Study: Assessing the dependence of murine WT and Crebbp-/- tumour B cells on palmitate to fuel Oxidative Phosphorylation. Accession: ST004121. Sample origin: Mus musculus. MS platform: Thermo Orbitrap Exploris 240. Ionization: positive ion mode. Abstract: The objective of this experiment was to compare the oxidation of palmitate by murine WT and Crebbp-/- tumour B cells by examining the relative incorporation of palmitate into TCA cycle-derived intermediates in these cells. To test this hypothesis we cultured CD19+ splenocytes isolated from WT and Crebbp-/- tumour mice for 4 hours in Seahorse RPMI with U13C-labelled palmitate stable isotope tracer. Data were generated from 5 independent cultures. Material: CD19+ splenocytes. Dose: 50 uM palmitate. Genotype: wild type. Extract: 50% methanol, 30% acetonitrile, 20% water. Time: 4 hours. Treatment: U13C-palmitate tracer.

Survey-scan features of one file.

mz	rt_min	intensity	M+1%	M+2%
118.086	16.92	5.6e5	-	-
502.728	16.92	1.3e5	-	-
198.124	16.93	7.5e4	-	-
327.008	16.97	6.0e4	-	-
406.691	16.98	3.7e5	-	-
600.284	16.98	1.9e5	-	-
397.686	17.00	1.2e5	29	-
657.256	17.00	8.9e4	-	-
407.193	17.00	8.1e4	-	-
102.055	17.02	3.0e5	-	-
136.950	17.02	7.4e4	-	-
101.079	17.03	4.0e5	-	-
86.060	17.03	1.4e5	-	-
709.935	17.03	5.4e4	-	-
274.994	17.07	7.1e4	-	-
100.078	17.08	6.6e4	-	-
103.087	17.08	5.2e4	-	-
445.165	17.10	9.3e5	-	-
397.184	17.10	3.3e5	-	-
511.733	17.10	2.0e5	-	-
215.094	17.10	1.8e5	-	-
212.052	17.10	7.4e4	-	-
118.086	17.13	5.8e5	-	-
95.061	17.15	8.7e5	-	-
212.089	17.15	4.2e5	-	-
171.993	17.15	1.1e5	-	-
212.137	17.15	8.8e4	-	-
656.253	17.20	3.1e5	-	-
152.047	17.23	8.1e4	-	-
118.086	17.25	5.4e5	-	-
406.189	17.28	9.2e5	-	-
95.061	17.30	7.7e5	-	-
343.165	17.30	1.2e5	-	-
710.078	17.30	5.3e4	-	-
162.929	17.31	2.1e5	-	-
212.139	17.31	5.5e4	-	-
218.984	17.33	8.7e4	-	-
101.079	17.34	4.0e5	-	-
139.018	17.34	2.8e5	-	-
215.094	17.34	1.9e5	-	-
